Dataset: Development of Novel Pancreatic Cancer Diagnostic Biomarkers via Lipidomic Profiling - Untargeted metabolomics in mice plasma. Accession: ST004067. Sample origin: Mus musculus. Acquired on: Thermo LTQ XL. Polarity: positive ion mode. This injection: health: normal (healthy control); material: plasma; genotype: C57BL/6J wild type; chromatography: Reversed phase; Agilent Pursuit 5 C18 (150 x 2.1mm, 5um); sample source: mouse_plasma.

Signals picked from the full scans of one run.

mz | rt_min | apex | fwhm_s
259.281 | 7.60 | 3.2e5 | 12
185.092 | 7.60 | 3.6e5 | 8
143.045 | 7.60 | 2.7e5 | 6
259.200 | 7.62 | 5.5e5 | 11
122.125 | 7.65 | 2.6e5 | 4
480.511 | 7.73 | 3.7e6 | 9
812.612 | 7.73 | 5.3e5 | 10
259.189 | 7.74 | 7.1e5 | 6
157.082 | 7.77 | 2.9e5 | 11
259.189 | 7.89 | 9.9e5 | 20
79.075 | 7.89 | 5.3e5 | 82
135.101 | 7.89 | 3.8e5 | 25
391.282 | 7.90 | 4.3e5 | 25
259.281 | 7.90 | 4.3e5 | 4
195.035 | 7.90 | 4.1e5 | 40
270.314 | 7.96 | 6.0e6 | 14
143.045 | 7.96 | 5.5e5 | 29
271.317 | 7.99 | 1.2e6 | 14
494.526 | 8.03 | 5.8e5 | 20
788.612 | 8.11 | 1.0e6 | 10
104.106 | 8.19 | 6.8e5 | 28
259.281 | 8.31 | 5.2e5 | 7
286.309 | 8.33 | 3.5e7 | 68
461.354 | 8.34 | 4.4e5 | 5
259.281 | 8.40 | 4.9e5 | 5
79.075 | 8.44 | 5.9e5 | 7
288.315 | 8.54 | 5.8e5 | 41
104.106 | 8.60 | 8.9e5 | 16
647.456 | 8.66 | 1.4e6 | 9
143.045 | 8.66 | 5.6e5 | 19
259.189 | 8.71 | 1.2e6 | 3
508.542 | 8.76 | 5.2e6 | 12
104.106 | 8.77 | 7.9e5 | 7
259.281 | 8.77 | 6.8e5 | 6
509.546 | 8.79 | 1.8e6 | 12
309.202 | 8.79 | 4.6e5 | 3
259.200 | 8.82 | 1.2e6 | 6
104.106 | 8.83 | 7.5e5 | 2
309.202 | 8.93 | 5.7e5 | 7
104.106 | 9.00 | 6.7e5 | 9
369.350 | 9.02 | 1.2e6 | 52
309.202 | 9.02 | 5.4e5 | 7
463.445 | 9.03 | 1.5e7 | 10
259.210 | 9.05 | 1.1e6 | 6
104.106 | 9.08 | 7.1e5 | 8
813.680 | 9.18 | 7.0e5 | 11
79.075 | 9.20 | 4.4e5 | 6
104.106 | 9.32 | 7.9e5 | 18
104.106 | 9.62 | 8.1e5 | 8
279.158 | 9.75 | 1.6e6 | 431
482.951 | 9.85 | 7.9e5 | 106
259.200 | 9.86 | 1.3e6 | 8
149.023 | 9.86 | 1.3e6 | 539
104.106 | 10.01 | 8.5e5 | 7
537.577 | 10.05 | 1.2e6 | 16
536.573 | 10.09 | 3.2e6 | 16
259.189 | 10.09 | 1.4e6 | 18
104.106 | 10.34 | 6.4e5 | 4
391.282 | 10.35 | 1.0e6 | 480
259.253 | 10.42 | 5.9e5 | 6
259.200 | 10.46 | 1.1e6 | 4
259.189 | 10.51 | 1.4e6 | 22
258.278 | 10.54 | 3.8e6 | 155
259.253 | 10.55 | 6.0e5 | 7
259.199 | 10.63 | 1.2e6 | 3
115.014 | 10.64 | 4.9e5 | 4
115.014 | 10.75 | 4.9e5 | 7
383.814 | 10.83 | 7.5e5 | 14
104.106 | 10.83 | 7.7e5 | 7
104.106 | 11.17 | 5.7e5 | 4
209.051 | 11.18 | 1.2e6 | 547
104.106 | 11.24 | 8.6e5 | 4
461.354 | 11.24 | 8.2e5 | 83
83.046 | 11.48 | 5.9e5 | 3
259.189 | 11.50 | 1.4e6 | 402
226.950 | 11.62 | 4.8e5 | 4
226.950 | 11.71 | 5.4e5 | 7
282.174 | 11.86 | 4.3e5 | 3
544.540 | 12.06 | 5.1e5 | 5
522.558 | 12.07 | 7.4e5 | 8
414.267 | 12.26 | 4.7e5 | 8
158.963 | 12.28 | 4.7e5 | 5
282.174 | 12.30 | 5.1e5 | 4
414.267 | 12.61 | 5.2e5 | 18
83.046 | 12.75 | 7.0e5 | 10
158.963 | 12.77 | 5.9e5 | 14
83.046 | 13.05 | 6.2e5 | 12
158.963 | 13.05 | 4.9e5 | 5
282.174 | 13.17 | 5.5e5 | 27
414.267 | 13.29 | 5.8e5 | 14
533.524 | 13.44 | 4.9e6 | 17
302.143 | 13.57 | 1.6e6 | 470
158.963 | 13.57 | 5.9e5 | 2
158.963 | 13.80 | 5.7e5 | 13
83.046 | 13.81 | 5.5e5 | 4
414.267 | 14.01 | 5.1e5 | 17
158.963 | 14.05 | 5.7e5 | 17
83.046 | 14.39 | 6.0e5 | 6
301.140 | 14.70 | 9.0e6 | 478
281.171 | 14.70 | 4.1e6 | 481
413.264 | 14.70 | 2.3e6 | 457
83.046 | 14.70 | 7.9e5 | 23
365.301 | 14.71 | 1.3e6 | 454
393.296 | 14.71 | 8.2e5 | 428
143.045 | 14.81 | 1.2e6 | 429
158.963 | 14.81 | 6.6e5 | 105
309.202 | 14.98 | 1.0e6 | 473
83.046 | 15.02 | 6.3e5 | 7
414.267 | 15.47 | 5.5e5 | 35
282.174 | 15.68 | 6.1e5 | 221
83.046 | 15.80 | 5.9e5 | 10
414.267 | 15.82 | 5.5e5 | 8
83.046 | 15.97 | 6.6e5 | 6
561.555 | 16.08 | 9.8e5 | 22
115.014 | 16.11 | 7.9e5 | 363
414.267 | 16.11 | 5.1e5 | 9
171.098 | 16.15 | 6.6e5 | 393
414.267 | 16.24 | 4.4e5 | 17
158.963 | 16.26 | 4.7e5 | 9
100.998 | 16.32 | 4.1e5 | 5
83.046 | 16.52 | 6.9e5 | 29
185.092 | 16.87 | 1.4e6 | 427
195.035 | 17.29 | 7.7e5 | 20
466.532 | 17.35 | 4.6e5 | 5
179.063 | 17.40 | 3.9e5 | 6
90.976 | 17.54 | 1.3e6 | 13
83.046 | 17.54 | 1.2e6 | 14
226.950 | 17.57 | 3.6e6 | 13
158.963 | 17.57 | 2.4e6 | 14
294.937 | 17.57 | 7.3e5 | 12
134.117 | 17.57 | 5.9e5 | 12
362.925 | 17.57 | 5.4e5 | 11
118.122 | 17.57 | 4.9e5 | 13
288.920 | 17.64 | 4.1e5 | 3
152.946 | 17.65 | 6.2e5 | 15
220.933 | 17.66 | 5.2e5 | 6
145.016 | 17.72 | 7.7e6 | 11
177.042 | 17.72 | 9.0e5 | 10
163.027 | 17.72 | 5.2e5 | 6
161.065 | 17.74 | 1.1e6 | 7
129.039 | 17.74 | 1.0e6 | 7
274.974 | 17.74 | 5.5e5 | 5
205.074 | 17.74 | 6.3e6 | 11
189.096 | 17.74 | 4.0e6 | 7
191.022 | 17.74 | 8.2e5 | 10
185.092 | 17.80 | 4.1e5 | 23
115.276 | 18.14 | 3.0e5 | 3
185.092 | 18.22 | 2.5e5 | 5
149.116 | 18.30 | 2.6e5 | 2
191.022 | 18.35 | 2.4e5 | 9
391.282 | 18.56 | 2.8e5 | 10
149.116 | 18.56 | 3.3e5 | 7
149.023 | 18.69 | 4.2e5 | 7
115.237 | 19.03 | 2.8e5 | 4
115.222 | 19.38 | 3.3e5 | 5
149.035 | 19.44 | 6.7e5 | 43
149.116 | 19.50 | 3.1e5 | 37
171.098 | 19.51 | 3.3e5 | 102
195.035 | 19.51 | 3.1e5 | 109
149.022 | 19.61 | 9.0e5 | 12
115.219 | 19.71 | 3.2e5 | 4
149.022 | 19.72 | 6.2e5 | 3
149.033 | 19.77 | 7.1e5 | 6
171.098 | 19.89 | 2.9e5 | 4
149.022 | 19.91 | 9.7e5 | 9
